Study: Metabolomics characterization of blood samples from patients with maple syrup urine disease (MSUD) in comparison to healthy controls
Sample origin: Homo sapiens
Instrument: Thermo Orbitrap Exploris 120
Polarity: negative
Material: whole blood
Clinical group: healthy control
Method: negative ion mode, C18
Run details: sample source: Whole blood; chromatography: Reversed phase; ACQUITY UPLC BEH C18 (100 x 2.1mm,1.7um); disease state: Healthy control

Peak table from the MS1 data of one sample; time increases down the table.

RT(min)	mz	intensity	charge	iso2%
2.39	235.9784	7.4e4	-	-
2.40	455.1951	3.3e5	-	-
2.40	513.4160	2.5e5	-	-
2.40	492.3775	1.6e5	-	-
2.40	391.2806	1.4e5	-	-
2.40	138.5876	1.2e5	-	-
2.40	399.2732	2.5e5	-	-
2.40	300.2627	2.5e5	-	-
2.40	583.3367	2.0e5	-	-
2.40	530.3700	1.8e5	-	-
2.40	518.3934	1.7e5	-	-
2.40	282.2406	1.6e5	-	-
2.40	827.5636	1.4e5	-	-
2.40	381.3375	1.3e5	-	-
2.40	355.2643	1.1e5	-	-
2.40	662.3651	1.1e5	-	-
2.40	590.4508	8.4e4	-	-
2.40	389.2713	6.9e4	-	-
2.41	202.0384	2.7e5	-	-
2.41	389.2828	2.7e5	-	-
2.41	652.3234	1.8e5	-	-
2.41	398.2768	1.3e5	-	-
2.41	535.4737	1.1e5	-	-
2.41	856.5684	1.0e5	-	-
2.41	730.3075	9.5e4	-	-
2.41	840.5763	7.2e5	-	-
2.41	379.1582	2.9e5	-	-
2.41	435.3481	2.3e5	-	-
2.41	622.3340	2.3e5	-	-
2.41	742.4438	2.0e5	-	-
2.41	346.1774	9.3e4	-	-
2.41	668.4564	8.5e4	-	-
2.41	826.5603	2.2e5	-	-
2.41	606.3780	1.8e5	1	-
2.41	380.2570	1.7e5	-	-
2.41	367.2442	1.4e5	-	-
2.41	726.5443	1.2e5	-	-
2.41	439.3793	1.1e5	-	-
2.41	87.0087	1.0e5	-	-
2.41	142.9752	8.4e4	-	-
2.41	564.3440	8.3e4	-	-
2.41	393.3014	8.0e4	-	-
2.41	85.0295	7.0e4	-	-
2.41	173.0455	5.6e4	-	-
2.42	413.2910	1.9e5	-	-
2.42	524.2768	1.8e5	-	-
2.42	119.0350	1.5e5	-	-
2.42	273.9788	1.1e5	-	-
2.42	171.1391	7.2e4	-	-
2.42	173.0820	6.2e4	-	-
2.42	469.3806	1.0e5	-	-
2.42	556.3855	8.3e4	-	-
2.43	120.0316	5.6e5	-	-
2.43	585.4893	2.6e5	-	-
2.43	280.2484	2.5e5	-	-
2.43	494.3934	2.3e5	-	-
2.43	365.2367	2.0e5	-	-
2.43	327.2907	1.3e5	-	-
2.43	708.5978	1.1e5	-	-
2.43	654.4590	9.8e4	-	-
2.43	504.3097	8.8e4	-	-
2.43	112.9992	7.6e4	-	-
2.43	655.5154	7.4e4	-	-
2.43	599.3204	6.7e5	1	-
2.43	411.2730	1.6e5	-	-
2.43	775.5962	1.4e5	1	-
2.43	533.3848	1.2e5	-	-
2.43	453.3586	7.9e4	-	-
2.43	96.0203	7.3e4	-	-
2.43	722.4847	5.7e4	-	-
2.44	812.5449	1.9e5	-	-
2.44	410.2769	1.0e5	-	-
2.44	118.0365	9.7e4	-	-
2.44	709.6102	7.9e4	-	-
2.44	405.2678	6.6e4	-	-
2.44	493.3900	5.9e5	-	-
2.44	538.3516	4.2e5	1	-
2.44	520.4089	2.2e5	-	-
2.44	510.3439	1.8e5	-	-
2.44	705.6232	1.8e5	-	-
2.44	174.9547	1.2e5	-	-
2.44	421.2991	1.1e5	-	-
2.44	165.0193	8.6e4	-	-
2.44	524.3356	8.4e4	-	-
2.44	387.2519	7.9e4	-	-
2.44	594.9636	5.6e4	-	-
2.45	397.3323	1.1e5	-	-
2.45	204.9424	1.0e5	-	-
2.45	390.2682	7.7e4	-	-
2.45	508.2818	1.7e5	1	-
2.45	547.4733	9.4e4	-	-
2.45	151.0227	9.0e4	-	-
2.45	301.2174	7.2e4	-	-
2.45	721.5412	6.4e4	-	-
2.46	768.5456	4.9e5	1	-
2.46	548.4171	1.3e5	-	-
2.46	221.0819	7.9e4	-	-
2.46	763.5443	7.2e4	-	-
2.46	786.4700	6.7e4	-	-
2.46	646.1887	6.6e4	-	-
2.46	524.2995	6.5e5	1	-
2.46	519.4057	5.3e5	-	-
2.46	719.5346	4.8e5	-	-
2.46	721.4814	1.2e5	-	-
2.46	345.2823	6.4e4	-	-
2.46	564.3672	6.2e4	-	-
2.46	747.5570	8.3e4	-	-
2.46	250.1449	6.7e4	-	-
2.46	726.5442	6.5e4	-	-
2.46	367.3581	6.1e4	-	-
2.46	90.0278	6.0e4	-	-
2.46	871.5339	5.9e4	-	-
2.46	128.9605	5.5e4	-	-
2.46	115.0401	5.0e4	-	-
2.46	161.9357	5.0e4	-	-
2.47	762.5412	1.5e5	-	-
2.47	133.0314	1.1e5	-	-
2.47	441.3950	1.1e5	-	-
2.47	341.1962	7.2e4	-	-
2.47	580.3858	7.1e4	-	-
2.47	84.3967	6.9e4	-	-
2.47	500.3828	6.2e4	-	-
2.47	536.4041	5.8e4	-	-
2.47	600.5042	5.6e4	-	-
2.47	423.3480	3.7e5	1	-
2.47	369.3123	2.2e5	-	-
2.47	461.3638	2.0e5	-	-
2.47	85.1715	1.2e5	-	-
2.47	536.3593	1.1e5	-	-
2.47	355.2854	1.0e5	-	-
2.47	829.5354	8.2e4	-	-
2.47	81.5060	7.8e4	-	-
2.47	394.3328	7.3e4	-	-
2.47	187.1340	4.6e4	-	-
2.48	745.5502	5.0e5	1	-
2.48	736.5277	2.5e5	-	-
2.48	720.5382	2.2e5	-	-
2.48	707.5944	1.8e5	-	-
2.48	848.5425	1.2e5	-	-
2.48	68.9957	6.1e4	-	-
2.48	85.0295	5.8e4	-	-
2.48	355.3217	5.7e4	-	-
2.48	691.6078	5.1e4	-	-
2.48	369.3009	7.6e4	-	-
2.48	794.5677	7.4e4	-	-
2.48	117.0207	5.0e4	-	-
2.49	569.3659	2.0e5	-	-
2.49	399.3480	5.1e4	-	-
2.49	569.4790	4.7e4	-	-
2.49	146.9660	3.8e5	-	-
2.49	491.3596	3.0e5	-	-
2.49	293.2487	2.1e5	-	-
2.49	412.2855	8.7e4	-	-
2.49	488.3148	8.6e4	-	-
2.49	706.6357	8.0e4	-	-
2.49	891.6790	7.5e4	-	-
2.49	450.3158	7.0e4	-	-
2.49	764.6007	6.7e4	-	-
2.49	735.5216	5.8e4	-	-
2.49	177.0383	5.6e4	-	-
2.49	159.1027	5.6e4	-	-
2.49	85.2829	4.5e4	-	-
2.49	211.1341	4.4e4	-	-
2.50	704.6200	2.7e5	-	-
2.50	358.2963	2.2e5	-	-
2.50	815.5643	1.7e5	-	-
2.50	342.2471	1.4e5	-	-
2.50	512.3593	1.2e5	-	-
2.50	860.5390	8.5e4	-	-
2.50	466.2938	7.0e4	-	-
2.50	417.3014	5.3e4	-	-
2.50	695.3120	8.7e4	-	-
2.50	368.2629	4.8e4	-	-
2.50	540.3672	5.8e5	1	-
2.50	526.3515	1.4e5	-	-
2.50	369.3374	1.2e5	-	-
2.50	121.0296	9.1e4	-	-
2.50	205.0140	6.9e4	-	-
2.50	453.2896	6.7e4	-	-
2.51	566.3830	5.0e5	1	-
2.51	407.3168	4.1e5	-	-
2.51	851.5639	2.1e5	-	-
2.51	819.6380	1.5e5	-	-
2.51	568.4667	1.2e5	-	-
2.51	71.0138	7.0e4	-	-
2.51	384.3120	2.3e5	-	-
2.51	552.3672	1.3e5	-	-
2.51	367.3218	1.1e5	-	-
2.51	370.2963	8.4e4	-	-
2.51	227.0148	7.5e4	-	-
2.51	678.6042	6.0e4	-	-
2.52	499.3796	2.1e5	-	-
2.52	519.3479	8.3e4	-	-
2.52	867.5888	6.6e4	-	-
2.52	313.0787	2.1e5	-	-
2.52	439.3792	1.9e5	-	-
2.52	375.2739	1.8e5	-	-
2.52	239.0596	1.6e5	-	-
2.52	407.3531	9.9e4	-	-
2.53	360.2610	5.8e5	-	-
